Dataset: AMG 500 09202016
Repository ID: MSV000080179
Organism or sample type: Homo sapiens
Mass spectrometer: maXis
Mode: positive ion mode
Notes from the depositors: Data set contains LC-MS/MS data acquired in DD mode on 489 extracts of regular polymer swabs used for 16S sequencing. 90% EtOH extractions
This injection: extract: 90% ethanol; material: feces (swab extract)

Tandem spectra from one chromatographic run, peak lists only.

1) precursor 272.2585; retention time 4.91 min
# VS (70-100%)
272.2592,230.2481
# M (10-30%)
212.2339
# W (0-10%)
254.2510,253.2175,231.2482,230.1625,217.1987,135.1164,123.1138,109.1014,87.0410

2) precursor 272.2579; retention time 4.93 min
# VS (70-100%)
272.2592
# S (30-70%)
230.2467
# M (10-30%)
254.2543,212.2344
# W (0-10%)
256.2516,254.2909,231.2571,230.2908,217.1997,213.2403,203.0247,173.1396,158.1923,142.1287,137.1240,129.0673,123.1132,123.0063,121.1019,95.0860,85.0986,83.0871

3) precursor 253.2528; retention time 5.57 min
# VS (70-100%)
253.2529,141.1262
# M (10-30%)
235.2441,123.1156,109.1013,97.0988,95.0844,83.0856,81.0692
# W (0-10%)
169.1590,165.1640,137.1347,125.1318,111.1148,85.0997,79.0537

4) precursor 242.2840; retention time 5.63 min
# VS (70-100%)
242.2847
# W (0-10%)
214.1944,201.2063,201.1798,200.9995,159.1178,102.0918,99.1130,91.0633,88.0738

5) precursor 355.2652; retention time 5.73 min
# VS (70-100%)
261.1870,245.1499,211.1478,183.1041,173.1293,159.1167,145.1004,133.0971,123.1177,119.0857,93.0711,81.0695
# S (30-70%)
311.1835,201.1682,182.1034,181.1231,175.1456,167.1121,163.1163,109.1030,83.0832,82.0714

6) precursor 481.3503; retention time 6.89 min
# VS (70-100%)
481.3501
# W (0-10%)
479.4191,479.3250,465.4016,464.3909,463.3893,435.3674,361.3103,283.2630,214.0649,206.1180,195.1186,176.1455,149.1295,135.1199,133.0845,131.0831,121.0976,111.1147,98.9842,81.0679,79.0554

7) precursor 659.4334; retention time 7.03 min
# VS (70-100%)
659.4338
# W (0-10%)
657.5342,657.4592,656.5266,656.4318,640.5175,639.5021,613.4313,523.4003,415.2540,357.3392,343.3359,313.3109,311.2968,285.2708,284.2677,283.2622,265.1646,177.1118,133.0863,117.0900,89.0583

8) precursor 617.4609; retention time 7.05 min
# VS (70-100%)
617.4592,615.4082
# W (0-10%)
315.3037

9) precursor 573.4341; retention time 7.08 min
# VS (70-100%)
573.4332
# M (10-30%)
571.3815
# W (0-10%)
570.3999,553.4564,317.3191,312.2946,311.2933,177.1089,133.0877,89.0579

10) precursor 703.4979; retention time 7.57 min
# VS (70-100%)
703.4974
# S (30-70%)
701.4463
# W (0-10%)
655.4518,630.4169,629.4241,585.4075,391.1537,312.2990,311.2935,227.1947,184.0723,177.1639,144.0739,121.0998,81.0657

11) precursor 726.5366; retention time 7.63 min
# VS (70-100%)
311.2946
# S (30-70%)
726.5385
# M (10-30%)
312.2986
# W (0-10%)
133.0830

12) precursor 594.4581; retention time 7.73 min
# VS (70-100%)
311.2942
# M (10-30%)
594.4586,312.2974

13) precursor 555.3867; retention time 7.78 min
# VS (70-100%)
555.3862
# W (0-10%)
552.4344,535.4485,312.2974,311.2915,159.1162,133.0848,121.1006,89.0586

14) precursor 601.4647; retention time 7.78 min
# VS (70-100%)
601.4656
# M (10-30%)
599.4116
# W (0-10%)
289.2886,283.2599,233.1754,190.1147,185.1373,185.1103,175.1332,123.1197,117.0900,109.1001,108.0879,97.1037,89.0613,87.0430,81.0705,81.0329

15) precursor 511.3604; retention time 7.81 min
# VS (70-100%)
511.3597
# W (0-10%)
491.4326

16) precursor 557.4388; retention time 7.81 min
# VS (70-100%)
557.4372
# M (10-30%)
555.3867
# W (0-10%)
554.8769,554.5374,317.3156,277.2194,198.9599,164.8697,87.0420

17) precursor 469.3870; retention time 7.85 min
# VS (70-100%)
469.3864
# S (30-70%)
467.3344

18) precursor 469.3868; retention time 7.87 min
# VS (70-100%)
469.3864
# S (30-70%)
467.3347

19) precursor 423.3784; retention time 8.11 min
# VS (70-100%)
165.1115
# S (30-70%)
81.0789
# M (10-30%)
423.3758,219.1646,205.1466,137.1494,109.1145,95.0965,93.0808
# W (0-10%)
245.1825,231.1649,203.1362,201.1904,191.1300,177.1137,166.1158,164.1011,149.1517,137.1136,123.1293,121.1152,119.1003

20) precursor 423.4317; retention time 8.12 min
# VS (70-100%)
165.1312
# S (30-70%)
81.0894
# M (10-30%)
423.4333,205.1748,203.1553,166.1354,123.1482,119.1145,109.1275
# W (0-10%)
273.2552,231.2003,191.1499,189.1399,164.1244,149.1706,149.1330,137.1292,135.1491,121.1312,99.0089,95.1098,93.0920

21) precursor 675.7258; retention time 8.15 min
# VS (70-100%)
357.3692
# M (10-30%)
358.3738,283.3336
# W (0-10%)
673.6542,673.1492,672.6937,672.6437,339.3554,311.3755,275.2726,265.3182,215.2325,185.1850,175.1892,175.1684,173.1981,161.1730,147.1519,135.1510,117.1205,109.1243,81.0522

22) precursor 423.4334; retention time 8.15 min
# VS (70-100%)
423.4314
# S (30-70%)
165.1331,99.0075
# M (10-30%)
421.4601,407.3928,393.3793,335.2901,137.1304,131.1162,81.0891
# W (0-10%)
409.4044,391.3571,351.3258,338.3107,273.2589,209.9035,183.1649,156.1243,149.0616,145.1368,137.1633,123.1465

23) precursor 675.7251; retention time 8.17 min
# VS (70-100%)
357.3691
# S (30-70%)
672.6577,117.1169
# M (10-30%)
673.6846,673.6266,390.8051,358.3695,311.3717,299.3327,247.2283,233.2325,201.2140,199.1825,175.1786,156.1440,147.1523,135.1502,133.1331,119.1135,105.0941,87.0665,81.0519

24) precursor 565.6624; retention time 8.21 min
# VS (70-100%)
265.3197
# S (30-70%)
135.1506
# M (10-30%)
529.6364,283.3321,282.3474,266.3208,247.3023,195.2228,181.2037,165.1328,163.1911,143.1442,111.1445,107.1151,97.1250,93.0910,83.1035,81.0890
# W (0-10%)
123.1473,115.1033,109.1263,97.0867

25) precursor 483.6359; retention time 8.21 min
# VS (70-100%)
85.1206,83.1059
# S (30-70%)
481.5693,125.1634,111.1442,97.1262
# M (10-30%)
480.9676,464.4958,344.3177,263.8855,204.1493,179.0826,148.1504,143.1149,139.1857,121.1168,99.0107,98.1300,87.0651,85.0489,84.1101,81.0896

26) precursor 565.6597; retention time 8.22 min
# VS (70-100%)
265.3181
# M (10-30%)
283.3331,266.3218,247.3023,149.1675,123.1489,121.1305,97.1231,83.1065,81.0903
# W (0-10%)
562.6710,529.6373,191.2236,185.1985,153.1682,139.1477,135.1515,115.1018,111.1407,97.0882,95.1096,93.0936

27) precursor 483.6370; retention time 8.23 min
# VS (70-100%)
481.5678,111.1440,83.1044
# S (30-70%)
153.2002,97.1254,85.1209
# M (10-30%)
481.3802,440.2389,303.3144,201.1248,198.1535,151.1620,144.1159,143.1150,139.1801,125.1657,115.1409,98.1309,95.1018,87.0645
# W (0-10%)
480.6853,133.1355

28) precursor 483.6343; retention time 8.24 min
# VS (70-100%)
125.1622,111.1430,97.1264,85.1204,83.1054
# S (30-70%)
481.5719,139.1793,98.1321,95.1085
# M (10-30%)
481.5347,480.5844,480.5261,465.5042,313.3521,313.3322,165.1826,163.0353,137.1647,131.1191,115.1406,112.1462,99.0088

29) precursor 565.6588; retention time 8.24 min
# VS (70-100%)
265.3197
# S (30-70%)
283.3326
# M (10-30%)
529.6349,266.3268,247.3034,227.2547,121.1278,109.1297,97.0897,85.1198,83.1048,81.0897
# W (0-10%)
550.6895,547.6466,530.6398,195.2236,157.1573,139.1457,135.1517,125.1268,97.1240,93.0907

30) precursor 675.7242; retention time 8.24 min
# VS (70-100%)
357.3685
# S (30-70%)
283.3338
# M (10-30%)
358.3726,339.3505,117.1197
# W (0-10%)
673.6392,672.6436,311.3537,265.3184,261.2487,261.1959,247.2320,215.2302,201.2145,163.1899,161.1741,149.1714,147.1525,135.1502,133.1340,121.1296,109.1280

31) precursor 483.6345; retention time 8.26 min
# VS (70-100%)
125.1642,97.1236,83.1054
# S (30-70%)
481.5784,139.1826,111.1439,85.1216
# M (10-30%)
481.3969,311.3744,112.1480,99.0071,98.1291
# W (0-10%)
481.4656,480.5270,445.4196,425.4904,313.3362,247.3057,199.2554,124.9908,109.1262,85.0472

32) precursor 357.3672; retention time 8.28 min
# VS (70-100%)
357.3691
# S (30-70%)
355.4250
# M (10-30%)
355.3564,271.3097,262.2524,261.2481,249.2507,236.2320,229.2512,215.2318,209.2097,173.1727,162.1774,161.1697,159.1581,145.1280,145.0994,143.1197,131.1186,121.1331,121.0955,107.1121

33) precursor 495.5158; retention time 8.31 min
# VS (70-100%)
99.0083
# M (10-30%)
117.0228
# W (0-10%)
457.4604,267.2357

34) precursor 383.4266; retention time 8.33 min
# VS (70-100%)
97.0892
# S (30-70%)
245.2864,137.1675,123.1111,109.0928,95.1113,81.0887
# M (10-30%)
321.3939,297.3374,271.2715,207.2412,198.1961,173.1349,170.1189,151.1460,133.1351,133.0961,130.0947,121.0985,109.1275,98.0904,97.1266

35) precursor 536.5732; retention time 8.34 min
# VS (70-100%)
536.5771
# S (30-70%)
445.4944,444.4905,197.1819,157.1407,143.1198,133.1349,123.1482,121.1320,120.1118,119.1164,105.0946,95.1072
# M (10-30%)
265.3208,223.1986,213.2173,187.1729,173.1788,171.1588,161.1710,159.1546,81.0885

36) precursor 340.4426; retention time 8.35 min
# VS (70-100%)
213.2213,164.2017,142.1602,116.1374,114.1192,102.1145,95.1125,88.1004
# S (30-70%)
336.0498,303.3799,269.3345,215.2307,156.1768,149.1703,139.1857,111.1032,101.1016,97.1258,89.1038,83.1037,83.0676,75.0822

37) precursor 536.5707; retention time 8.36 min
# VS (70-100%)
536.5758,444.4884
# S (30-70%)
445.4911,183.1634,121.1308,119.1147,95.1082
# M (10-30%)
339.4097,267.2767,203.2285,199.1756,197.1806,195.1655,187.1694,177.2078,169.1461,157.1388,145.1357,133.1331,123.1492,105.0964,81.0884

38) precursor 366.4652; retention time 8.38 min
# VS (70-100%)
349.4326
# S (30-70%)
156.1758,111.1072,100.0978,97.1238,83.1058
# M (10-30%)
364.4262,269.3316,247.2913,242.2361,194.2392,170.1981,155.1156,153.1639,136.1577,121.1292,114.1168,105.0981,95.1078,93.0921,85.1204,84.1109

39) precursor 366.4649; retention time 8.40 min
# VS (70-100%)
349.4338
# S (30-70%)
135.1486,114.1182,100.1009,95.1090,83.1048,81.0873
# M (10-30%)
310.3827,240.2962,226.2729,205.2485,184.2135,177.2091,170.1954,142.1560,129.1429,123.1473,121.1257,111.1435,107.1125,97.1274,86.0788

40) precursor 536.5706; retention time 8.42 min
# VS (70-100%)
536.5695,444.4871
# S (30-70%)
209.1849,185.1798,183.1602,147.1533,123.1463,121.1321,119.1157,105.0937,95.1078,93.0926
# M (10-30%)
211.1998,187.1946,187.1708,177.2085,173.1772,169.1434,159.1570,157.1362,145.1373,131.1161

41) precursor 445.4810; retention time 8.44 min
# VS (70-100%)
139.1105
# S (30-70%)
445.4811
# M (10-30%)
443.4534,427.4710,305.2910,289.3554,247.3053,235.1904,231.1947,167.1802,149.1699,149.0607,145.1344,137.0929,135.1486,125.1612,123.1490,109.0892,97.1251,95.1118,85.1191,83.1054

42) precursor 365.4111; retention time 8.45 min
# VS (70-100%)
365.4130
# S (30-70%)
211.2022,169.1425
# M (10-30%)
349.4333,323.1849,225.2215,213.2258,212.2074,197.1814,197.1478,183.1636,168.1369,157.1399,149.1653,145.1355,125.1625,121.1299,111.1070,109.1272,93.0925,85.0871,81.0882

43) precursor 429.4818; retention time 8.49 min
# VS (70-100%)
429.4813,165.1316
# M (10-30%)
163.1510,149.1308
# W (0-10%)
411.4661,289.2898,219.1908,205.1734,203.1595,191.1542,177.1358,173.1779,167.1128,151.1114,137.1292,136.1174,135.1145,123.1471,121.1299,107.1125,95.1100,83.1044

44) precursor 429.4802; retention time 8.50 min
# VS (70-100%)
429.4804,165.1318
# M (10-30%)
205.1736,191.1531,177.1332,163.1515
# W (0-10%)
411.4669,345.3648,317.3292,289.2890,261.2505,219.1922,203.1547,189.1772,175.1543,166.1351,164.1566,159.1547,149.1323,137.1299,135.1152,81.0906

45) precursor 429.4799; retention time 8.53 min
# VS (70-100%)
429.4823,165.1318
# M (10-30%)
191.1561,177.1361,166.1349,163.1496
# W (0-10%)
427.4669,427.4088,411.4667,345.3561,289.2893,247.2324,233.2145,219.1959,205.1759,167.1099,161.1021,151.1131,149.1338,137.1332,135.1159,133.1339

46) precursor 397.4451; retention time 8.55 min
# VS (70-100%)
397.4489
# M (10-30%)
395.4328,109.0915,97.1236,97.0893,83.1049
# W (0-10%)
366.1302,313.3293,199.1390,177.1701,163.1540,161.1736,161.1372,159.1544,145.1391,123.1487,121.1276,117.0963,111.1446,109.1262,105.0948,95.1096

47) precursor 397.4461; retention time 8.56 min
# VS (70-100%)
397.4467,109.0913
# S (30-70%)
97.0892
# M (10-30%)
395.4229,227.2161,163.1565,147.1537,123.1073,121.1329,109.1280,107.1086,98.0923,97.1264,95.1105,93.0932
# W (0-10%)
213.1820,199.2048,161.9213,159.1530,151.1890,117.0967,81.0913

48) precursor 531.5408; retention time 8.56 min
# VS (70-100%)
105.0260
# S (30-70%)
345.2978
# M (10-30%)
531.5410,291.2730,123.0419,97.1254,85.1218
# W (0-10%)
511.6161,510.6177,363.3146,292.2777,273.2541,187.1926,125.1633,125.0359,111.1447,95.1087,77.0238

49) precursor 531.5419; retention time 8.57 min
# VS (70-100%)
105.0259
# S (30-70%)
345.2946
# M (10-30%)
531.5405,291.2719,273.2574,123.0406,111.1436,85.1213
# W (0-10%)
510.6161,363.3108,346.2985,241.2777,177.0644,106.0297,97.1246,83.1061,77.0243

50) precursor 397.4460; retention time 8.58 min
# VS (70-100%)
397.4441
# S (30-70%)
109.0922,97.0873
# M (10-30%)
395.4245,255.2742,125.1670,123.1112,111.1443,109.1260,97.1284,83.1055,83.0726
# W (0-10%)
378.4312,358.3036,185.1751,159.1582,144.1284,141.0980,121.1292,105.0942,81.0886,77.0238

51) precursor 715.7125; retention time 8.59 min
# VS (70-100%)
715.7133
# S (30-70%)
414.4037
# W (0-10%)
416.4044,415.4066,368.4541,367.4498,340.3659,339.3508,321.3387,217.2559,213.2188,201.2160,177.1729,175.1927,175.1743,173.1775,163.1886,158.1173,133.1311,131.1178,117.1187,95.1086

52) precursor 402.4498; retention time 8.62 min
# VS (70-100%)
402.4499
# M (10-30%)
177.1346,137.0933
# W (0-10%)
400.4688,191.1569,178.1409,163.1178,162.1067,150.1043,149.1350,149.0988,139.1053,138.1005,136.0853,121.0930,111.1464,109.0917,108.0822,81.0906

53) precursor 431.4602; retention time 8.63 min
# VS (70-100%)
431.4614,99.0083
# S (30-70%)
167.1121
# M (10-30%)
429.4818,193.1318,165.1314,151.1121,137.0956
# W (0-10%)
413.4446,403.4603,221.1733,207.1554,192.1234,191.1527,189.1405,177.1348,175.1190,168.1126,165.0979,163.1509,117.0235,85.1212

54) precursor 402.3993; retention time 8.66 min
# VS (70-100%)
402.3995
# S (30-70%)
137.0760
# M (10-30%)
177.1136
# W (0-10%)
191.1293,178.1160,163.0978,151.0910,150.0864,149.0810,138.0836,136.0670,123.0605,121.0807,108.0685,107.0606,97.1135,83.0952,81.0793

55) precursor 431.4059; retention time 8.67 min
# VS (70-100%)
429.4253,165.1117,98.9953
# S (30-70%)
431.4074,167.0905
# M (10-30%)
205.1472,177.1121,166.1143,163.1307,151.0938,149.1145
# W (0-10%)
219.1663,217.1483,203.1328,191.1301,165.0746,161.0797,137.1129,137.0750,123.0952,117.0080,85.1104

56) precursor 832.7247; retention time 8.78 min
# VS (70-100%)
832.7242
# S (30-70%)
829.6011
# M (10-30%)
830.5990,311.2946,283.2635
# W (0-10%)
828.6456,399.3569,396.3387,395.3311,349.1874,342.2314,312.2960,284.2682,264.1895,215.1547,175.1334,173.1544,133.0962,131.0874,118.0980,117.0879,99.0784

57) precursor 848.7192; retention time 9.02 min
# VS (70-100%)
848.7191
# S (30-70%)
283.2625
# M (10-30%)
846.7061,845.6199,309.2778,284.2650
# W (0-10%)
846.6157,844.6239,807.9942,569.3981,312.2998,311.2892,310.2773,291.2125,255.2303,175.1348,173.7858,117.0904

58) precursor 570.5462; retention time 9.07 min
# VS (70-100%)
552.5367
# S (30-70%)
570.5467
# M (10-30%)
553.5396,534.5214,510.4878,286.2742,284.2943
# W (0-10%)
568.5406,567.4584,554.5446,550.5255,535.5252,302.3064,285.2971,272.2601,267.2856,266.2847,97.1018,95.0832,81.0687

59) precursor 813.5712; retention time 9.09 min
# VS (70-100%)
813.5713,535.2693
# S (30-70%)
810.6535,809.6472,536.2780,534.2631
# M (10-30%)
811.6581,461.2348,447.2199,311.2940
# W (0-10%)
507.2703,506.2289,448.2601,446.2017,435.2543,434.2493,433.2383,433.1999,420.2259,419.2235,197.0834,117.0891

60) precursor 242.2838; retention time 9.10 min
# VS (70-100%)
242.2852
# M (10-30%)
226.1815,177.1235
# W (0-10%)
177.2044
